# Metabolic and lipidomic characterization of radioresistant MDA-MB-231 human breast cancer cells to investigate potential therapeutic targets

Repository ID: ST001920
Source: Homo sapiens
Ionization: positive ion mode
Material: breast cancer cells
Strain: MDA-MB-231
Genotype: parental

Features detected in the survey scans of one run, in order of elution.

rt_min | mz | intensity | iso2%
0.23 | 639.2 | 1.2e4 | -
0.23 | 621.0 | 1.1e4 | -
0.23 | 601.0 | 1.1e4 | -
0.23 | 567.2 | 1.0e4 | -
0.23 | 1086.9 | 9.4e3 | -
0.24 | 1082.8 | 2.0e4 | -
0.24 | 827.5 | 1.7e4 | -
0.24 | 766.4 | 1.5e4 | -
0.24 | 1072.2 | 1.5e4 | -
0.24 | 797.7 | 1.4e4 | -
0.24 | 641.5 | 1.4e4 | -
0.24 | 705.4 | 1.2e4 | -
0.24 | 616.4 | 1.2e4 | -
0.24 | 1088.7 | 1.2e4 | -
0.24 | 562.5 | 1.1e4 | -
0.24 | 854.3 | 1.1e4 | -
0.24 | 1057.8 | 9.9e3 | -
0.24 | 983.4 | 1.5e4 | -
0.24 | 531.7 | 1.4e4 | -
0.24 | 843.4 | 1.4e4 | -
0.24 | 676.7 | 1.4e4 | -
0.24 | 830.5 | 1.3e4 | -
0.24 | 717.5 | 9.6e3 | -
0.24 | 624.0 | 1.9e4 | -
0.24 | 642.0 | 1.9e4 | -
0.24 | 772.9 | 1.8e4 | -
0.24 | 1044.3 | 1.5e4 | -
0.24 | 706.8 | 1.5e4 | -
0.24 | 1008.4 | 1.5e4 | -
0.24 | 480.6 | 1.4e4 | -
0.24 | 595.8 | 1.4e4 | -
0.24 | 657.2 | 1.1e4 | -
0.24 | 1090.7 | 1.1e4 | -
0.24 | 538.5 | 1.1e4 | -
0.24 | 597.8 | 1.1e4 | -
0.24 | 1058.2 | 1.1e4 | -
0.24 | 693.1 | 1.1e4 | -
0.24 | 1030.0 | 1.0e4 | -
0.24 | 604.9 | 9.9e3 | -
0.24 | 508.7 | 1.9e4 | -
0.24 | 836.6 | 1.6e4 | -
0.24 | 1034.1 | 1.4e4 | -
0.24 | 1027.0 | 1.3e4 | -
0.24 | 1062.7 | 1.3e4 | -
0.24 | 1032.3 | 1.3e4 | -
0.24 | 897.4 | 1.2e4 | -
0.24 | 763.9 | 1.1e4 | -
0.24 | 1016.9 | 1.0e4 | -
0.25 | 585.4 | 1.9e4 | -
0.25 | 616.9 | 1.6e4 | -
0.25 | 643.4 | 1.5e4 | -
0.25 | 687.2 | 1.5e4 | -
0.25 | 933.5 | 1.3e4 | -
0.25 | 668.4 | 1.3e4 | -
0.25 | 1025.7 | 1.2e4 | -
0.25 | 611.7 | 2.0e4 | -
0.25 | 703.6 | 1.9e4 | -
0.25 | 1038.4 | 1.4e4 | -
0.25 | 750.3 | 1.4e4 | -
0.25 | 1057.6 | 1.3e4 | -
0.25 | 633.0 | 1.3e4 | -
0.25 | 1015.1 | 1.2e4 | -
0.25 | 747.1 | 1.7e4 | -
0.25 | 795.9 | 1.6e4 | -
0.25 | 1042.6 | 1.5e4 | -
0.25 | 668.1 | 1.4e4 | -
0.25 | 613.5 | 1.3e4 | -
0.25 | 615.7 | 1.3e4 | -
0.25 | 631.8 | 1.3e4 | -
0.25 | 764.7 | 1.1e4 | -
0.25 | 693.5 | 1.1e4 | -
0.25 | 1059.9 | 1.1e4 | -
0.25 | 781.5 | 1.0e4 | -
0.25 | 691.0 | 1.0e4 | -
0.25 | 844.4 | 1.0e4 | -
0.25 | 968.9 | 9.7e3 | -
0.25 | 796.7 | 1.9e4 | -
0.25 | 776.8 | 1.8e4 | -
0.25 | 896.3 | 1.7e4 | -
0.25 | 623.5 | 1.5e4 | -
0.25 | 745.6 | 1.4e4 | -
0.25 | 622.4 | 1.3e4 | -
0.25 | 1060.8 | 1.3e4 | -
0.25 | 896.3 | 1.3e4 | -
0.25 | 945.8 | 1.2e4 | -
0.25 | 1086.5 | 1.2e4 | -
0.25 | 685.6 | 1.1e4 | -
0.25 | 1027.2 | 9.8e3 | -
0.25 | 825.2 | 2.0e4 | -
0.25 | 776.4 | 1.9e4 | -
0.25 | 1053.3 | 1.8e4 | -
0.25 | 687.8 | 1.5e4 | -
0.25 | 686.9 | 1.4e4 | -
0.25 | 1015.5 | 1.3e4 | -
0.25 | 1068.8 | 1.3e4 | -
0.25 | 632.6 | 1.3e4 | -
0.25 | 600.1 | 1.2e4 | -
0.25 | 703.0 | 1.2e4 | -
0.25 | 841.8 | 1.2e4 | -
0.25 | 1094.4 | 1.1e4 | -
0.25 | 894.6 | 1.1e4 | -
0.25 | 731.9 | 1.0e4 | -
0.25 | 839.0 | 1.0e4 | -
0.25 | 655.9 | 9.4e3 | -
0.26 | 592.1 | 2.1e4 | -
0.26 | 747.5 | 2.1e4 | -
0.26 | 824.5 | 2.0e4 | -
0.26 | 985.3 | 1.9e4 | -
0.26 | 748.7 | 1.8e4 | -
0.26 | 831.7 | 1.6e4 | -
0.26 | 829.2 | 1.6e4 | -
0.26 | 780.3 | 1.5e4 | -
0.26 | 614.6 | 1.4e4 | -
0.26 | 907.7 | 1.4e4 | -
0.26 | 705.0 | 1.4e4 | -
0.26 | 812.9 | 1.3e4 | -
0.26 | 599.1 | 1.3e4 | -
0.26 | 1101.8 | 1.3e4 | -
0.26 | 840.5 | 1.2e4 | -
0.26 | 679.3 | 1.2e4 | -
0.26 | 626.7 | 2.1e4 | -
0.26 | 783.7 | 2.0e4 | -
0.26 | 1042.4 | 1.8e4 | -
0.26 | 1007.9 | 1.5e4 | -
0.26 | 1114.5 | 1.5e4 | -
0.26 | 1054.0 | 1.3e4 | -
0.26 | 1156.2 | 1.3e4 | -
0.26 | 1026.3 | 1.2e4 | -
0.26 | 564.4 | 1.2e4 | -
0.26 | 1038.2 | 1.2e4 | -
0.26 | 756.4 | 1.1e4 | -
0.26 | 959.8 | 1.0e4 | -
0.26 | 943.5 | 9.8e3 | -
0.26 | 629.8 | 9.3e3 | -
0.26 | 1169.3 | 1.7e4 | -
0.26 | 686.0 | 1.6e4 | -
0.26 | 617.4 | 1.6e4 | -
0.26 | 742.4 | 1.6e4 | -
0.26 | 813.9 | 1.6e4 | -
0.26 | 1055.1 | 1.5e4 | -
0.26 | 629.4 | 1.2e4 | -
0.26 | 749.0 | 1.2e4 | -
0.26 | 649.0 | 1.1e4 | -
0.26 | 777.8 | 1.1e4 | -
0.26 | 1028.8 | 9.7e3 | -
0.26 | 627.8 | 2.1e4 | -
0.26 | 1036.2 | 2.1e4 | -
0.26 | 647.2 | 1.7e4 | -
0.26 | 832.3 | 1.5e4 | -
0.26 | 1021.2 | 1.5e4 | -
0.26 | 763.6 | 1.4e4 | -
0.26 | 1028.4 | 1.2e4 | -
0.26 | 580.6 | 1.2e4 | -
0.26 | 1060.5 | 1.1e4 | -
0.26 | 1067.1 | 1.1e4 | -
0.26 | 1062.2 | 1.1e4 | -
0.26 | 721.1 | 1.9e4 | -
0.26 | 813.6 | 1.5e4 | -
0.26 | 628.2 | 1.5e4 | -
0.26 | 775.8 | 1.4e4 | -
0.26 | 827.6 | 1.4e4 | -
0.26 | 671.5 | 1.4e4 | -
0.26 | 522.0 | 1.3e4 | -
0.26 | 843.2 | 1.3e4 | -
0.26 | 1024.5 | 1.2e4 | -
0.26 | 793.6 | 1.1e4 | -
0.26 | 945.1 | 9.3e3 | -
0.27 | 986.2 | 1.8e4 | -
0.27 | 795.8 | 1.7e4 | -
0.27 | 770.6 | 1.7e4 | -
0.27 | 597.9 | 1.4e4 | -
0.27 | 680.1 | 1.3e4 | -
0.27 | 849.4 | 1.3e4 | -
0.27 | 1025.9 | 1.2e4 | -
0.27 | 631.5 | 1.2e4 | -
0.27 | 1085.6 | 1.2e4 | -
0.27 | 736.6 | 1.1e4 | -
0.27 | 597.3 | 1.1e4 | -
0.27 | 1071.8 | 1.1e4 | -
0.27 | 1057.8 | 1.0e4 | -
0.27 | 658.3 | 1.0e4 | -
0.27 | 1128.6 | 9.9e3 | -
0.27 | 1075.2 | 9.6e3 | -
0.27 | 613.3 | 2.0e4 | -
0.27 | 564.1 | 1.8e4 | -
0.27 | 629.0 | 1.7e4 | -
0.27 | 522.4 | 1.7e4 | -
0.27 | 1015.0 | 1.6e4 | -
0.27 | 480.6 | 1.5e4 | -
0.27 | 622.6 | 1.5e4 | -
0.27 | 1042.9 | 1.4e4 | -
0.27 | 773.5 | 1.4e4 | -
0.27 | 1019.9 | 1.3e4 | -
0.27 | 1168.3 | 1.2e4 | -
0.27 | 903.9 | 1.2e4 | -
0.27 | 648.5 | 1.2e4 | -
0.27 | 1098.2 | 1.1e4 | -
0.27 | 628.5 | 1.0e4 | -
0.27 | 897.9 | 9.8e3 | -
0.27 | 1046.7 | 9.7e3 | -
0.27 | 655.4 | 9.7e3 | -
0.27 | 768.8 | 1.6e4 | -
0.27 | 615.5 | 1.4e4 | -
0.27 | 566.8 | 1.3e4 | -
0.27 | 797.8 | 1.3e4 | -
0.27 | 750.7 | 1.2e4 | -
0.27 | 688.1 | 1.2e4 | -
0.27 | 1030.9 | 9.3e3 | -
0.27 | 1034.6 | 1.6e4 | -
0.27 | 615.9 | 1.5e4 | -
0.27 | 778.5 | 1.5e4 | -
0.27 | 766.4 | 1.5e4 | -
0.27 | 920.6 | 1.5e4 | -
0.27 | 776.9 | 1.5e4 | -
0.27 | 1040.7 | 1.4e4 | -
0.27 | 793.8 | 1.2e4 | -
0.27 | 848.2 | 1.1e4 | -
0.27 | 849.9 | 1.1e4 | -
0.27 | 1154.7 | 1.0e4 | -
0.27 | 531.9 | 1.9e4 | -
0.27 | 1037.2 | 1.8e4 | -
0.27 | 906.2 | 1.7e4 | -
0.27 | 706.8 | 1.6e4 | -
0.27 | 598.5 | 1.5e4 | -
0.27 | 616.3 | 1.3e4 | -
0.27 | 744.2 | 1.2e4 | -
0.27 | 1027.8 | 1.2e4 | -
0.27 | 630.6 | 1.1e4 | -
0.27 | 520.7 | 1.0e4 | -
0.27 | 1170.4 | 1.0e4 | -
0.28 | 794.5 | 2.1e4 | -
0.28 | 596.1 | 1.9e4 | -
0.28 | 895.2 | 1.9e4 | -
0.28 | 590.5 | 1.8e4 | -
0.28 | 795.5 | 1.7e4 | -
0.28 | 777.1 | 1.7e4 | -
0.28 | 522.2 | 1.5e4 | -
0.28 | 576.1 | 1.3e4 | -
0.28 | 987.6 | 1.2e4 | -
0.28 | 1039.5 | 1.2e4 | -
0.28 | 644.8 | 1.1e4 | -
0.28 | 839.6 | 9.6e3 | -
0.28 | 615.0 | 2.0e4 | -
0.28 | 1056.1 | 1.2e4 | -
0.28 | 485.0 | 1.2e4 | -
0.28 | 703.1 | 1.1e4 | -
0.28 | 1082.3 | 1.0e4 | -
0.28 | 1016.1 | 9.8e3 | -
0.28 | 577.0 | 1.8e4 | -
0.28 | 504.6 | 1.7e4 | -
0.28 | 581.0 | 1.5e4 | -
0.28 | 842.7 | 1.5e4 | -
0.28 | 790.2 | 1.5e4 | -
0.28 | 1098.7 | 1.4e4 | -
0.28 | 485.0 | 1.3e4 | -
0.28 | 693.3 | 1.2e4 | -
0.28 | 689.2 | 1.1e4 | -
0.28 | 1044.5 | 1.1e4 | -
0.28 | 1099.2 | 1.1e4 | -
0.28 | 1100.9 | 1.1e4 | -
0.28 | 959.5 | 1.0e4 | -
0.28 | 480.9 | 9.9e3 | -
0.28 | 831.9 | 1.9e4 | -
0.28 | 591.1 | 1.7e4 | -
0.28 | 684.2 | 1.6e4 | -
0.28 | 1057.1 | 1.6e4 | -
0.28 | 836.1 | 1.6e4 | -
0.28 | 1168.9 | 1.6e4 | -
0.28 | 792.2 | 1.5e4 | -
0.28 | 1039.2 | 1.4e4 | -
0.28 | 1155.3 | 1.1e4 | -
0.28 | 1053.5 | 1.1e4 | -
0.28 | 649.2 | 1.0e4 | -
0.28 | 1081.8 | 9.8e3 | -
0.28 | 625.4 | 1.8e4 | -
0.28 | 639.2 | 1.8e4 | -
0.28 | 822.9 | 1.8e4 | -
0.28 | 586.2 | 1.5e4 | -
0.28 | 778.4 | 1.4e4 | -
0.28 | 607.2 | 1.3e4 | -
0.28 | 614.2 | 1.3e4 | -
0.28 | 1071.6 | 1.2e4 | -
0.28 | 984.6 | 1.1e4 | -
0.28 | 827.7 | 9.7e3 | -
0.29 | 641.0 | 1.9e4 | -
0.29 | 1041.9 | 1.5e4 | -
0.29 | 807.1 | 1.4e4 | -
0.29 | 643.0 | 1.3e4 | -
0.29 | 680.3 | 1.3e4 | -
0.29 | 754.5 | 1.3e4 | -
0.29 | 842.5 | 1.2e4 | -
0.29 | 664.8 | 1.2e4 | -
0.29 | 960.0 | 1.2e4 | -
0.29 | 681.2 | 1.1e4 | -
0.29 | 599.4 | 1.1e4 | -
0.29 | 1127.8 | 1.1e4 | -
0.29 | 1156.9 | 1.1e4 | -
0.29 | 931.9 | 1.1e4 | -
0.29 | 1086.1 | 9.8e3 | -
0.29 | 1043.7 | 2.0e4 | -
0.29 | 630.9 | 1.4e4 | -
0.29 | 1042.3 | 1.3e4 | -
0.29 | 1088.3 | 1.3e4 | -
0.29 | 945.8 | 1.2e4 | -
0.29 | 1027.2 | 1.2e4 | -
0.29 | 537.4 | 1.1e4 | -
0.29 | 575.1 | 9.8e3 | -
0.29 | 769.5 | 1.7e4 | -
0.29 | 707.6 | 1.6e4 | -
0.29 | 640.4 | 1.4e4 | -
0.29 | 657.4 | 1.3e4 | -
0.29 | 1030.2 | 1.3e4 | -
0.29 | 575.8 | 1.3e4 | -
0.29 | 839.0 | 1.2e4 | -
0.29 | 957.3 | 1.1e4 | -
0.29 | 590.1 | 1.1e4 | -
0.29 | 843.2 | 1.1e4 | -
0.29 | 1061.0 | 9.6e3 | -
0.29 | 812.7 | 1.7e4 | -
0.29 | 795.1 | 1.6e4 | -
0.29 | 703.5 | 1.5e4 | -
0.29 | 690.3 | 1.5e4 | -
0.29 | 676.6 | 1.5e4 | -
0.29 | 1055.4 | 1.3e4 | -
0.29 | 768.1 | 1.3e4 | -
0.29 | 1155.9 | 1.2e4 | -
0.29 | 722.4 | 1.1e4 | -
0.29 | 1025.3 | 1.1e4 | -
0.29 | 702.5 | 1.1e4 | -
0.29 | 1050.2 | 1.1e4 | -
0.29 | 685.4 | 1.1e4 | -
0.29 | 584.4 | 1.1e4 | -
0.29 | 1117.7 | 1.0e4 | -
0.29 | 721.9 | 1.0e4 | -
0.29 | 844.5 | 1.0e4 | -
0.29 | 670.1 | 9.8e3 | -
0.29 | 607.0 | 2.0e4 | -
0.29 | 580.1 | 1.9e4 | -
0.29 | 835.6 | 1.8e4 | -
0.29 | 748.3 | 1.8e4 | -
0.29 | 772.3 | 1.3e4 | -
0.29 | 1007.5 | 1.3e4 | -
0.29 | 749.7 | 1.3e4 | -
0.29 | 841.0 | 1.3e4 | -
0.29 | 675.5 | 1.1e4 | -
0.29 | 1045.1 | 1.1e4 | -
0.29 | 467.1 | 1.0e4 | -
0.29 | 731.7 | 9.7e3 | -
0.29 | 751.4 | 9.6e3 | -
0.30 | 1037.8 | 2.0e4 | -
0.30 | 809.1 | 1.9e4 | -
0.30 | 811.5 | 1.7e4 | -
0.30 | 1039.2 | 1.5e4 | -
0.30 | 836.3 | 1.5e4 | -
0.30 | 1028.3 | 1.5e4 | -
0.30 | 1042.8 | 1.5e4 | -
0.30 | 523.2 | 1.4e4 | -
0.30 | 1129.8 | 1.4e4 | -
0.30 | 606.7 | 1.3e4 | -
0.30 | 1073.2 | 1.3e4 | -
0.30 | 621.9 | 1.2e4 | -
0.30 | 777.2 | 1.2e4 | -
0.30 | 1030.6 | 1.1e4 | -
0.30 | 1070.6 | 1.1e4 | -
0.30 | 679.5 | 1.0e4 | -
0.30 | 767.5 | 1.0e4 | -
0.30 | 1019.0 | 9.8e3 | -
0.30 | 599.8 | 9.3e3 | -
0.30 | 624.6 | 2.1e4 | -
0.30 | 791.3 | 1.7e4 | -
0.30 | 1026.5 | 1.7e4 | -
0.30 | 686.2 | 1.5e4 | -
0.30 | 638.7 | 1.4e4 | -
0.30 | 806.7 | 1.3e4 | -
0.30 | 671.7 | 1.1e4 | -
0.30 | 600.3 | 1.1e4 | -
0.30 | 537.0 | 1.1e4 | -
0.30 | 1086.6 | 1.1e4 | -
0.30 | 829.5 | 1.0e4 | -
0.30 | 592.4 | 2.0e4 | -
0.30 | 794.4 | 1.9e4 | -
0.30 | 1008.7 | 1.7e4 | -
0.30 | 677.1 | 1.6e4 | -
0.30 | 1071.1 | 1.6e4 | -
0.30 | 632.8 | 1.4e4 | -
0.30 | 719.0 | 1.3e4 | -
0.30 | 597.3 | 1.2e4 | -
0.30 | 648.8 | 1.2e4 | -
0.30 | 745.3 | 1.1e4 | -
0.30 | 1068.0 | 9.3e3 | -
0.30 | 1034.1 | 2.0e4 | -
0.30 | 606.9 | 1.9e4 | -
0.30 | 757.9 | 1.9e4 | -
0.30 | 1037.9 | 1.5e4 | -
0.30 | 724.4 | 1.3e4 | -
0.30 | 777.3 | 1.3e4 | -
0.30 | 1058.4 | 1.3e4 | -
0.30 | 958.4 | 1.1e4 | -
0.30 | 905.9 | 1.0e4 | -
0.30 | 581.1 | 1.0e4 | -
